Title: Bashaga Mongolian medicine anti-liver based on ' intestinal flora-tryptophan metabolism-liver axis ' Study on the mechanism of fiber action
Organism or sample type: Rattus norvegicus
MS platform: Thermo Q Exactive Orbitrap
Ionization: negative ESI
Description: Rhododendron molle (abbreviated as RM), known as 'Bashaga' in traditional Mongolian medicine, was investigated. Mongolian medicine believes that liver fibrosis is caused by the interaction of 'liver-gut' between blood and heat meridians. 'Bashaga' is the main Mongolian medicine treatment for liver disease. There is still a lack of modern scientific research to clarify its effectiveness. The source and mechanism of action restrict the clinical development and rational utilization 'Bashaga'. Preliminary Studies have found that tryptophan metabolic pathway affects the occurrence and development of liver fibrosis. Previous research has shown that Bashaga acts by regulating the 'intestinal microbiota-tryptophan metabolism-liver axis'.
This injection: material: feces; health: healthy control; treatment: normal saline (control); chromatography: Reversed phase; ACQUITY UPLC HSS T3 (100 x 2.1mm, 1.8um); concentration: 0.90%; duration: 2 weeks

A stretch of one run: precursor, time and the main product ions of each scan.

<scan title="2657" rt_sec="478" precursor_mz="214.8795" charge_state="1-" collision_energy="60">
<MZ>184.8492 144.0077 125.8723 122.8930 99.9244 61.9870</MZ>
<i>3.6 45.0 8.5 86.5 8.4 100.0</i>
</scan>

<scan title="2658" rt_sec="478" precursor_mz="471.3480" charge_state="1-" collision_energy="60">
<MZ>339.6662 92.3416 89.4709 88.6557 72.7320</MZ>
<i>53.2 100.0 45.2 40.1 39.1</i>
</scan>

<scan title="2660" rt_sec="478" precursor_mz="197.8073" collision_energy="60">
<MZ>163.8388 162.8381 160.8410 61.9869</MZ>
<i>2.3 100.0 37.4 14.1</i>
</scan>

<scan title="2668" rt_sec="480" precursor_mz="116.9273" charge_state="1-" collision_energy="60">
<MZ>116.9272 100.9246 99.9244</MZ>
<i>15.4 11.2 100.0</i>
</scan>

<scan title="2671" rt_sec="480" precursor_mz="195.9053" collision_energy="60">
<MZ>160.8410 158.8455 103.9185 61.9868</MZ>
<i>100.0 2.8 15.1 3.9</i>
</scan>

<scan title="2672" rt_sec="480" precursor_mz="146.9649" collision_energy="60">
<MZ>87.9239 61.9869</MZ>
<i>2.8 100.0</i>
</scan>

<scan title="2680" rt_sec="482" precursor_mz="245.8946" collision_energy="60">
<MZ>61.9869</MZ>
<i>100.0</i>
</scan>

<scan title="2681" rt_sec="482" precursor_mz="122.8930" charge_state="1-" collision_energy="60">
<MZ>109.3086 104.7352 104.6110 92.3422 73.9989 61.9867 58.7583</MZ>
<i>45.4 35.9 39.1 100.0 38.3 39.3 34.4</i>
</scan>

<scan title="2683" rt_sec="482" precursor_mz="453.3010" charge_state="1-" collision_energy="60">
<MZ>304.9963 103.0457 78.9577 64.0622</MZ>
<i>100.0 98.1 93.1 72.3</i>
</scan>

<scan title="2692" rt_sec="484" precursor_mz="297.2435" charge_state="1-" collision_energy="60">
<MZ>297.2427 207.2362 193.0573 144.0868 52.9902</MZ>
<i>100.0 87.9 91.4 74.8 62.6</i>
</scan>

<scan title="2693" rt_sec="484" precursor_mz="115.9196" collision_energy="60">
<MZ>115.9194 100.9245 99.9244</MZ>
<i>9.0 3.1 100.0</i>
</scan>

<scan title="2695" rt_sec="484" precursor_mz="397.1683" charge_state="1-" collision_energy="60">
<MZ>289.0616 268.1392 192.0965 116.9273 99.9244</MZ>
<i>19.1 20.4 18.2 34.4 100.0</i>
</scan>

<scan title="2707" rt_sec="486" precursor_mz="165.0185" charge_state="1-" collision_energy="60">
<MZ>121.5262 89.9244 67.9947 61.9868 52.1052</MZ>
<i>43.4 82.3 35.9 100.0 31.4</i>
</scan>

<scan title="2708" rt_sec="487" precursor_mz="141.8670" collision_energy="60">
<MZ>117.3903 113.9249 86.9940 71.0159 57.1522 53.2302</MZ>
<i>100.0 99.3 81.5 88.2 84.0 83.5</i>
</scan>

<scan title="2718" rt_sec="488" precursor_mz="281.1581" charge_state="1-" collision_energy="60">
<MZ>181.2003 143.1050 109.0414 96.0421 93.0626</MZ>
<i>93.0 100.0 82.0 86.7 88.5</i>
</scan>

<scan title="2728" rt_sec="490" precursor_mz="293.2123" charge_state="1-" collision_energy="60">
<MZ>198.7044 185.0139 148.6216 147.8103 136.9692 92.3433 89.2135 65.2776 58.7891 56.4729</MZ>
<i>100.0 74.0 75.8 71.6 81.5 96.5 77.4 75.3 66.5 63.5</i>
</scan>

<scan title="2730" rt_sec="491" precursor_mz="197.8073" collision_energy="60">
<MZ>163.8377 162.8381 161.2033 160.8412 61.9870</MZ>
<i>3.2 100.0 2.1 41.6 17.2</i>
</scan>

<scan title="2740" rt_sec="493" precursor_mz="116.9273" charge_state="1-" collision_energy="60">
<MZ>116.9273 100.9246 99.9244</MZ>
<i>14.0 10.7 100.0</i>
</scan>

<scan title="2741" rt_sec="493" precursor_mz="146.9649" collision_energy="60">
<MZ>87.9238 61.9869</MZ>
<i>3.6 100.0</i>
</scan>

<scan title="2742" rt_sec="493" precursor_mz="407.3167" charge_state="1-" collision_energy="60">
<MZ>271.9668 126.7196 119.5150 92.3430 77.0890 68.8602 60.7819 58.0635 55.4189</MZ>
<i>22.0 19.8 20.8 100.0 18.7 19.8 20.0 21.0 17.2</i>
</scan>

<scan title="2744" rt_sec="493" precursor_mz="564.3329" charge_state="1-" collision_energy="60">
<MZ>521.0635 491.9402 423.8611 369.9348 281.7384 264.7096 144.0448 131.0370 118.1185 116.0490</MZ>
<i>9.1 10.2 8.6 8.7 9.9 10.4 62.5 15.9 9.2 100.0</i>
</scan>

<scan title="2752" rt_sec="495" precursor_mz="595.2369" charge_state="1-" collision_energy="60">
<MZ>122.8928 114.9326 100.0798 78.9577 57.9396</MZ>
<i>100.0 9.3 10.8 9.1 8.6</i>
</scan>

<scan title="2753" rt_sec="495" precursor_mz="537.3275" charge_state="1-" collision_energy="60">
<MZ>435.6685 101.9682 95.9510 79.9558 61.9869</MZ>
<i>71.9 60.4 83.6 100.0 59.1</i>
</scan>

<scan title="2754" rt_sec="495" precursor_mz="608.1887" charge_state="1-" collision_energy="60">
<MZ>521.0463 337.2945 283.8747 129.8666 127.8691 125.8723 124.0304 86.9912</MZ>
<i>19.4 18.0 17.3 21.8 100.0 18.6 16.0 15.3</i>
</scan>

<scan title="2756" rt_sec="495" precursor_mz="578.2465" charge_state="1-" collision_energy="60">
<MZ>244.5139 92.3949 92.3424 65.7406 62.6022 62.2647 58.9395 51.4250</MZ>
<i>17.2 15.7 100.0 14.8 14.9 13.9 13.9 15.3</i>
</scan>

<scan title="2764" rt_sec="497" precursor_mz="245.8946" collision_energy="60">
<MZ>61.9869</MZ>
<i>100.0</i>
</scan>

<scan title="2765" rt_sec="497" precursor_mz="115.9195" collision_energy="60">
<MZ>115.9194 100.9245 99.9244</MZ>
<i>9.6 3.4 100.0</i>
</scan>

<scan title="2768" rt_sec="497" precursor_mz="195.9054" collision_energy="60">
<MZ>160.8411 61.9868</MZ>
<i>100.0 2.7</i>
</scan>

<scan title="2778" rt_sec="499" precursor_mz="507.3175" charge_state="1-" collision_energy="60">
<MZ>403.1841 385.4315 353.9278 167.8136 67.8885 59.0125</MZ>
<i>65.5 70.9 61.0 55.5 61.6 100.0</i>
</scan>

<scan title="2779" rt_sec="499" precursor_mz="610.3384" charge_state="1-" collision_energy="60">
<MZ>484.5430 428.0622 325.7122 159.9130 116.0494 87.9309 58.0008</MZ>
<i>68.4 62.8 64.4 66.8 100.0 58.2 48.8</i>
</scan>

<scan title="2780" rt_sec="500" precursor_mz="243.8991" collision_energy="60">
<MZ>61.9870</MZ>
<i>100.0</i>
</scan>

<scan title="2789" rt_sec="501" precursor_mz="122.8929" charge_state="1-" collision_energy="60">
<MZ>101.7624 92.3417 61.6122 55.8375</MZ>
<i>62.7 100.0 57.2 50.7</i>
</scan>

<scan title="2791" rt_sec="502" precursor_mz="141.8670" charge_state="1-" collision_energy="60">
<MZ>92.3426 87.1929 83.9311 81.7454 71.1739 64.9119 62.0961 59.9873 58.4554</MZ>
<i>100.0 62.6 69.2 61.9 75.0 62.2 59.8 59.2 57.9</i>
</scan>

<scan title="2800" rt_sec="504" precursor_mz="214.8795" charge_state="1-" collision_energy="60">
<MZ>202.8263 144.0080 126.8796 122.8930 106.9460 99.9246 98.0147 85.9690 61.9869 60.9926</MZ>
<i>4.6 43.5 7.7 91.2 5.3 8.7 5.0 4.1 100.0 3.9</i>
</scan>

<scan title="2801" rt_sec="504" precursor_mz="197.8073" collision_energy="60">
<MZ>187.0419 163.8377 162.8383 160.8408 137.8579 61.9869 61.8863 60.0595 52.0300</MZ>
<i>3.1 4.8 100.0 31.9 3.2 23.6 2.6 3.1 2.7</i>
</scan>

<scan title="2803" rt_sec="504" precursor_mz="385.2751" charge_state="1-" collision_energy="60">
<MZ>160.9828 143.0236 135.0439 122.9336 122.0359 95.8796</MZ>
<i>30.4 28.5 100.0 27.9 32.7 27.1</i>
</scan>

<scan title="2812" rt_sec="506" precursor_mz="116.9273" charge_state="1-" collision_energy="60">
<MZ>116.9273 100.9245 99.9244</MZ>
<i>13.7 11.2 100.0</i>
</scan>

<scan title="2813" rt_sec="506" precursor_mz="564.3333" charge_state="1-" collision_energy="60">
<MZ>467.7116 437.0652 157.1620 144.0440 135.0087 116.0490 61.9872 50.0176</MZ>
<i>69.7 88.4 67.1 84.4 77.0 100.0 96.8 62.6</i>
</scan>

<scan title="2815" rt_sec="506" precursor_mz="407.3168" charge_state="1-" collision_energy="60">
<MZ>355.4212 352.0811 181.1565 118.9607 81.0332</MZ>
<i>100.0 78.3 78.2 71.4 89.8</i>
</scan>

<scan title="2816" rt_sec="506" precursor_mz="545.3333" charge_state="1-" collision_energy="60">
<MZ>381.3166 325.6624 136.1040 130.2102 92.3451 66.4940 63.1132 57.7475</MZ>
<i>24.1 23.2 23.0 24.1 100.0 21.1 23.3 21.2</i>
</scan>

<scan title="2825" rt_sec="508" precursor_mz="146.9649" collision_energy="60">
<MZ>87.9239 61.9869</MZ>
<i>4.7 100.0</i>
</scan>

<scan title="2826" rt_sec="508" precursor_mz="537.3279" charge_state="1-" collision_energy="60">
<MZ>527.8856 469.9174 346.1586 296.2762 270.2691 122.0369 60.9658 52.8974</MZ>
<i>99.1 100.0 86.1 94.6 92.6 92.6 92.9 68.8</i>
</scan>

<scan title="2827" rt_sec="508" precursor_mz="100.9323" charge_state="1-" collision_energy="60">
<MZ>100.9594 100.9322 100.9246 99.9244</MZ>
<i>3.2 6.3 8.6 100.0</i>
</scan>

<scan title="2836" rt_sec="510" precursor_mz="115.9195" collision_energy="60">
<MZ>115.9194 100.9245 99.9244</MZ>
<i>10.6 3.4 100.0</i>
</scan>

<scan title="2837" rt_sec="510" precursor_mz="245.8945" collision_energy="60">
<MZ>61.9869</MZ>
<i>100.0</i>
</scan>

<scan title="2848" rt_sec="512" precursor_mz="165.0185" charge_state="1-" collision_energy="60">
<MZ>138.6883 123.2906 92.8344 92.3422 89.9242 84.0614 65.1289 61.9869 61.2422</MZ>
<i>19.8 25.8 21.4 28.9 100.0 22.2 20.2 90.6 17.0</i>
</scan>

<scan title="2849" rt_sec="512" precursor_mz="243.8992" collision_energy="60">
<MZ>119.9227 61.9870</MZ>
<i>2.3 100.0</i>
</scan>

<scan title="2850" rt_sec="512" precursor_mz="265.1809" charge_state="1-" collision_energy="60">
<MZ>254.0865 99.9252 96.9583 93.8852 65.0015 61.9869</MZ>
<i>70.8 71.5 75.0 68.6 68.3 100.0</i>
</scan>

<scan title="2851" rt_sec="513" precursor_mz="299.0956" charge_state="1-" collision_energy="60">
<MZ>178.0188 117.9266 116.9272 115.9194 100.9249 99.9244</MZ>
<i>4.0 4.2 80.8 17.2 6.0 100.0</i>
</scan>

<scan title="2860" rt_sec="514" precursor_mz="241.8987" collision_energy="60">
<MZ>189.7831 134.8935 103.9189 102.9226 99.9245 61.9869</MZ>
<i>4.3 4.0 100.0 4.3 6.1 41.7</i>
</scan>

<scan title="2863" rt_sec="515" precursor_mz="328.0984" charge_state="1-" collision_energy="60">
<MZ>102.0164 99.9245 65.0329 61.9869</MZ>
<i>6.8 100.0 7.3 11.9</i>
</scan>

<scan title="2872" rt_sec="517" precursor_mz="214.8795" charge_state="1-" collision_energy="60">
<MZ>144.0083 126.8798 125.8721 122.8929 99.9245 80.0792 61.9869</MZ>
<i>67.8 10.1 12.7 100.0 8.0 6.0 90.0</i>
</scan>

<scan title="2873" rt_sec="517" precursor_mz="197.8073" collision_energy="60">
<MZ>162.8380 160.8411 150.0818 140.9846 123.0360 68.8909 67.9408 64.8864 61.9870</MZ>
<i>100.0 36.0 3.6 3.8 3.4 3.0 3.2 2.8 27.2</i>
</scan>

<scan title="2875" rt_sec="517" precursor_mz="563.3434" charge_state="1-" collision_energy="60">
<MZ>442.0823 356.0681 317.7215 245.2040 175.0463</MZ>
<i>96.6 85.6 88.2 85.1 100.0</i>
</scan>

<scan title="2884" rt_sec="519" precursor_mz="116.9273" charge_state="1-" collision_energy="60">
<MZ>116.9272 100.9245 99.9244</MZ>
<i>12.7 12.3 100.0</i>
</scan>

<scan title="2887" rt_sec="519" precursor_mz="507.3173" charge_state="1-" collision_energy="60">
<MZ>443.1118 205.8573 187.9865 182.8912 96.9586 92.0414</MZ>
<i>62.1 60.5 71.9 53.5 100.0 51.7</i>
</scan>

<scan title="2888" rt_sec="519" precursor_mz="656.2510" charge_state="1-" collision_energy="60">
<MZ>437.2584 234.5486 234.3006 219.2994 184.6537 92.3399 82.3158 52.9606</MZ>
<i>24.5 19.6 19.4 19.9 17.8 100.0 20.3 15.3</i>
</scan>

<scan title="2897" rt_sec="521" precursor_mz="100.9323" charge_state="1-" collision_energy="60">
<MZ>100.9594 100.9322 100.9246 99.9244</MZ>
<i>3.5 5.2 9.6 100.0</i>
</scan>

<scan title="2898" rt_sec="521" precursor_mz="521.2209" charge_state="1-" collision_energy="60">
<MZ>355.5777 279.0865 211.0386 135.8046 92.3403 80.2005 77.3971 77.2415 61.5361 52.1017</MZ>
<i>34.2 38.0 37.6 32.5 100.0 30.8 31.2 30.4 30.1 30.3</i>
</scan>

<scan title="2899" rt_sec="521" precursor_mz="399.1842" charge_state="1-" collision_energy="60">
<MZ>256.8849 116.9274 115.9196 99.9242 73.9674 66.9956</MZ>
<i>9.9 96.0 17.3 100.0 7.7 6.7</i>
</scan>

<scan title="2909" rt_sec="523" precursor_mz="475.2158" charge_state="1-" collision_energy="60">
<MZ>266.7971 138.0201 116.9273 115.9191 99.9244 50.9119</MZ>
<i>3.9 4.7 100.0 19.8 85.7 3.4</i>
</scan>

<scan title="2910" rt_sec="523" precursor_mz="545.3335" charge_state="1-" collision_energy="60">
<MZ>521.0400 330.0955 185.1951 165.1401 142.9939 97.0544</MZ>
<i>91.7 98.3 89.2 98.7 99.6 100.0</i>
</scan>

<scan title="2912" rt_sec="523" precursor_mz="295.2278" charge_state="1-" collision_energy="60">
<MZ>118.0089 77.0883 75.1026 59.0123 58.0824</MZ>
<i>83.5 76.9 87.5 100.0 75.0</i>
</scan>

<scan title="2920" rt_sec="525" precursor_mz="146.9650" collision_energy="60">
<MZ>87.9240 61.9870 58.9574</MZ>
<i>3.7 100.0 2.3</i>
</scan>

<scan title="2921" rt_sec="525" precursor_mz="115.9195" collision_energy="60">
<MZ>115.9194 100.9245 99.9244</MZ>
<i>11.3 3.9 100.0</i>
</scan>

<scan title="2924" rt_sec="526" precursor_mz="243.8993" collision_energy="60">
<MZ>89.9243 61.9870</MZ>
<i>2.3 100.0</i>
</scan>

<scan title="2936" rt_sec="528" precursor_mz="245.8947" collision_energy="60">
<MZ>230.2414 92.3430 61.9870</MZ>
<i>2.1 3.7 100.0</i>
</scan>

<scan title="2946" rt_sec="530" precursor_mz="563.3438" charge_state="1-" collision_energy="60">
<MZ>394.9688 345.9107 217.0279 78.9579 61.9867 59.0121</MZ>
<i>100.0 88.8 79.4 88.1 81.0 70.9</i>
</scan>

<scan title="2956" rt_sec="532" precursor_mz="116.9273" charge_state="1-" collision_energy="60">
<MZ>116.9272 100.9245 99.9244</MZ>
<i>13.4 12.4 100.0</i>
</scan>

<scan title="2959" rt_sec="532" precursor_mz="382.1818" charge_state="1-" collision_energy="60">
<MZ>242.8827 110.9350 99.9243 62.9111</MZ>
<i>7.0 6.6 100.0 7.8</i>
</scan>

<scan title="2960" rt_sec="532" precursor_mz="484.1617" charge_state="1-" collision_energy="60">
<MZ>467.7860 275.7958 203.1337 116.9272 115.9195 99.9245 61.9868 54.9032</MZ>
<i>7.3 6.9 6.4 87.1 13.6 100.0 25.3 5.3</i>
</scan>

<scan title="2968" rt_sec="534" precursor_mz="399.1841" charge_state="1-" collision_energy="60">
<MZ>117.9276 116.9273 115.9194 100.9321 100.9250 99.9244</MZ>
<i>3.5 90.1 22.9 8.4 3.5 100.0</i>
</scan>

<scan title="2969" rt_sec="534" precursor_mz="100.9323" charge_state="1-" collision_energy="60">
<MZ>100.9597 100.9322 100.9246 99.9244</MZ>
<i>2.6 7.5 8.6 100.0</i>
</scan>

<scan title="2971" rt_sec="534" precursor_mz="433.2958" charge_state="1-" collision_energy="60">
<MZ>363.3305 234.0107 230.2453 209.0572 99.9251 59.0124</MZ>
<i>44.4 48.7 44.5 40.2 47.1 100.0</i>
</scan>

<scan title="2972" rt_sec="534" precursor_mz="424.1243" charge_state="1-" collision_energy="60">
<MZ>139.1649 126.8799 125.8719 116.9210</MZ>
<i>13.8 31.5 100.0 15.0</i>
</scan>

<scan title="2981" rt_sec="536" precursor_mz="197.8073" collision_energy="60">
<MZ>164.9615 162.8381 160.8413 61.9870 58.0465</MZ>
<i>5.5 100.0 27.6 55.1 4.7</i>
</scan>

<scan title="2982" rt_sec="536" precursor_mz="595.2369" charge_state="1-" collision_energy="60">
<MZ>541.7695 361.4216 287.1904 157.1173 122.8927 78.9574</MZ>
<i>20.7 19.7 21.1 18.3 100.0 38.4</i>
</scan>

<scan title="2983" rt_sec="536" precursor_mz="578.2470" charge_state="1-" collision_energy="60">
<MZ>284.0369 191.4913 152.3466 108.1699 92.3422 78.9575 75.5975 70.1477 61.9869</MZ>
<i>25.4 21.9 23.0 24.0 48.7 100.0 19.8 29.2 37.5</i>
</scan>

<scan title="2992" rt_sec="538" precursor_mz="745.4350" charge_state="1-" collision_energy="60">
<MZ>126.8357 98.9120 83.9045 70.9301 61.9868</MZ>
<i>22.5 19.7 20.1 19.1 100.0</i>
</scan>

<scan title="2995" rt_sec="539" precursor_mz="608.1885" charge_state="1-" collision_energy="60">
<MZ>483.5497 329.2171 159.8588 129.8661 127.8689 125.8725</MZ>
<i>18.3 13.9 21.4 27.4 100.0 15.6</i>
</scan>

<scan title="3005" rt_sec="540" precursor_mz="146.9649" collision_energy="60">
<MZ>87.9238 61.9870</MZ>
<i>2.6 100.0</i>
</scan>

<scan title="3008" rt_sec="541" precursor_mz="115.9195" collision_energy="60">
<MZ>115.9194 100.9245 99.9244</MZ>
<i>12.2 4.4 100.0</i>
</scan>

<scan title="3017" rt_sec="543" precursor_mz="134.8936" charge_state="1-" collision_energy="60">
<MZ>134.8935 100.9247 99.9245</MZ>
<i>41.0 9.5 100.0</i>
</scan>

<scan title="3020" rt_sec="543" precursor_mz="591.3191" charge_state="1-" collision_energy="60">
<MZ>490.3756 243.0679 167.7985 116.0366 98.8611 59.0125</MZ>
<i>63.4 61.2 57.1 57.8 62.6 100.0</i>
</scan>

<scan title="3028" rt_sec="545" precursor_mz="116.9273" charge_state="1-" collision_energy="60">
<MZ>116.9273 100.9246 99.9244</MZ>
<i>12.7 12.2 100.0</i>
</scan>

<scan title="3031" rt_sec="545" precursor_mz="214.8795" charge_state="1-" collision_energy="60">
<MZ>144.0083 116.9274 99.9245 78.9758 61.9870 56.9952</MZ>
<i>100.0 10.4 16.4 8.8 29.3 6.5</i>
</scan>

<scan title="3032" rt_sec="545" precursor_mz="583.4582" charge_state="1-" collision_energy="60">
<MZ>468.9898 464.4922 115.1512 87.8869 73.0069</MZ>
<i>92.8 87.8 68.2 100.0 72.3</i>
</scan>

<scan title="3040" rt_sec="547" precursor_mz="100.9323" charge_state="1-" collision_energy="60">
<MZ>100.9596 100.9322 100.9246 99.9245</MZ>
<i>2.8 6.2 9.1 100.0</i>
</scan>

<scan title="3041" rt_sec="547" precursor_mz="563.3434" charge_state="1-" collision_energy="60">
<MZ>521.0723 333.7018 256.0565 78.9579 71.0403 71.0123</MZ>
<i>76.0 91.5 79.2 100.0 70.7 63.5</i>
</scan>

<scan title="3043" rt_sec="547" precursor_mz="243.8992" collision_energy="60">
<MZ>61.9869</MZ>
<i>100.0</i>
</scan>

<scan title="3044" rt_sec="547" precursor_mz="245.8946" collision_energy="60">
<MZ>139.3992 104.0312 92.3444 61.9869</MZ>
<i>2.3 2.1 3.5 100.0</i>
</scan>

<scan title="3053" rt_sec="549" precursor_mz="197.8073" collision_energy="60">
<MZ>162.8383 160.8407 135.9144 97.9296 88.9484 61.9868</MZ>
<i>100.0 32.0 6.6 7.3 7.2 38.2</i>
</scan>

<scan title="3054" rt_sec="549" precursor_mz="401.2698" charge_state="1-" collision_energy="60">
<MZ>167.1594 151.8236 149.0600 112.1065 92.8728 61.9869</MZ>
<i>53.3 56.0 100.0 50.6 60.2 60.5</i>
</scan>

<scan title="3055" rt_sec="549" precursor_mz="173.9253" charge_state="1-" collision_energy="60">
<MZ>125.9423 116.9274 107.8571 99.9242 61.9869</MZ>
<i>9.4 14.4 10.2 100.0 11.6</i>
</scan>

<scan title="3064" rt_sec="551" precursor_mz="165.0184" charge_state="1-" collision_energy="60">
<MZ>89.9239 71.9379 70.9482 61.9868</MZ>
<i>31.7 19.0 20.0 100.0</i>
</scan>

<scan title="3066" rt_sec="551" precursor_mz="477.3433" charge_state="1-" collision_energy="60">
<MZ>368.3224 275.0379 201.9810 133.1459 110.9778 96.9588 92.0499 81.9889 61.9247</MZ>
<i>68.2 62.4 56.2 77.2 73.6 100.0 61.2 73.6 67.2</i>
</scan>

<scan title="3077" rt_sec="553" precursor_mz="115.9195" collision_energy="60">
<MZ>115.9194 100.9245 99.9244</MZ>
<i>12.2 4.7 100.0</i>
</scan>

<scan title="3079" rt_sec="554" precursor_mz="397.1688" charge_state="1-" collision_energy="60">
<MZ>302.1170 127.8343 116.9273 115.9192 105.9148 99.9244 74.0828</MZ>
<i>8.8 8.5 94.0 10.8 7.8 100.0 8.0</i>
</scan>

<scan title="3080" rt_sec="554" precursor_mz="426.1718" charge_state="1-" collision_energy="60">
<MZ>181.1736 116.9268 111.0471 99.9244 87.0896 81.0972 78.0093 59.0912</MZ>
<i>17.2 21.6 15.0 100.0 14.2 14.2 15.3 12.1</i>
</scan>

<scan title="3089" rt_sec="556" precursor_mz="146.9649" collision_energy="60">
<MZ>87.9240 61.9869</MZ>
<i>2.7 100.0</i>
</scan>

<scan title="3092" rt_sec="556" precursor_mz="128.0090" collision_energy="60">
<MZ>105.2267 100.3322 92.2477 73.5785 51.9575</MZ>
<i>100.0 99.5 97.4 98.6 83.4</i>
</scan>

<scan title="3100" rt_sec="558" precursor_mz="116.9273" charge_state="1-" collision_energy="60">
<MZ>116.9272 100.9245 99.9244</MZ>
<i>12.1 11.9 100.0</i>
</scan>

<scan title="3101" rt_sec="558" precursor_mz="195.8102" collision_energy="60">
<MZ>160.8412 92.3439 86.7676 60.1444 55.0709</MZ>
<i>100.0 15.2 9.5 8.6 8.9</i>
</scan>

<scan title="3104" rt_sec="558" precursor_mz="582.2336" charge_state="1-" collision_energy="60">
<MZ>409.1236 338.3697 163.1446 125.8721</MZ>
<i>64.2 65.7 53.0 100.0</i>
</scan>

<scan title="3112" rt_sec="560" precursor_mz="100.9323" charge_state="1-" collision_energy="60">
<MZ>100.9596 100.9322 100.9246 99.9244</MZ>
<i>2.4 4.9 9.6 100.0</i>
</scan>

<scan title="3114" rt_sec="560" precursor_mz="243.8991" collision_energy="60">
<MZ>61.9869</MZ>
<i>100.0</i>
</scan>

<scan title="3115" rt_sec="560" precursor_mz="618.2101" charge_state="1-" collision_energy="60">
<MZ>515.0023 494.3976 480.3859 286.1325 187.8935 125.8724 91.1195</MZ>
<i>63.0 100.0 64.5 68.1 60.0 97.8 61.4</i>
</scan>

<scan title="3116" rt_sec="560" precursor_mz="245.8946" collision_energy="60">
<MZ>182.9419 150.4812 107.4312 92.3428 68.8124 67.1901 61.9869 57.3427</MZ>
<i>2.6 2.3 2.2 3.2 2.1 2.2 100.0 2.1</i>
</scan>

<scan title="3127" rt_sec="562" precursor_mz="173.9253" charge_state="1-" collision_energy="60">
<MZ>165.0839 142.6256 116.9275 99.9246 92.3419 78.1881 63.3298 58.1295</MZ>
<i>9.8 10.1 14.6 100.0 21.6 9.7 8.4 8.6</i>
</scan>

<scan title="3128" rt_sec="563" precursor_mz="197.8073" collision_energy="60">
<MZ>184.0013 162.8382 160.8408 69.0285 61.9868</MZ>
<i>15.3 100.0 29.9 14.8 88.5</i>
</scan>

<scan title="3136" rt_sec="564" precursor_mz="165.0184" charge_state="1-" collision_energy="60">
<MZ>155.5212 89.9243 76.9880 74.5018 61.9868 61.3993</MZ>
<i>19.4 42.9 19.2 19.6 100.0 16.5</i>
</scan>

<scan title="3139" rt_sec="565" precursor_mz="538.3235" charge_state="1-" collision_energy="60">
<MZ>383.4529 178.9178 155.8048 152.8802 133.9941 100.9747 83.0985 61.9870</MZ>
<i>3.4 2.8 3.0 3.9 3.4 3.4 2.8 100.0</i>
</scan>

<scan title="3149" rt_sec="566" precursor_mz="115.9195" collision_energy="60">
<MZ>115.9194 100.9245 99.9244</MZ>
<i>12.0 4.3 100.0</i>
</scan>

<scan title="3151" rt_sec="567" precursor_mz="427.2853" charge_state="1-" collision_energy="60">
<MZ>135.0442 107.0489 77.9500 69.0698 61.9942</MZ>
<i>100.0 62.9 54.0 60.6 58.4</i>
</scan>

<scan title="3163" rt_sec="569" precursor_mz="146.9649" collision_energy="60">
<MZ>87.9240 61.9870</MZ>
<i>2.7 100.0</i>
</scan>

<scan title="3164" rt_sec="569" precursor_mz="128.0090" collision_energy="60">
<MZ>96.0152 92.3420 90.0956 87.8388 85.6148 81.5157</MZ>
<i>91.0 83.4 100.0 82.8 77.8 86.6</i>
</scan>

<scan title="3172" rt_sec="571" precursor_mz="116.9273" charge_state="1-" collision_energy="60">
<MZ>116.9272 100.9245 99.9244</MZ>
<i>12.1 12.9 100.0</i>
</scan>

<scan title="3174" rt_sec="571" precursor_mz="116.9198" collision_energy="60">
<MZ>100.9245 99.9244</MZ>
<i>14.4 100.0</i>
</scan>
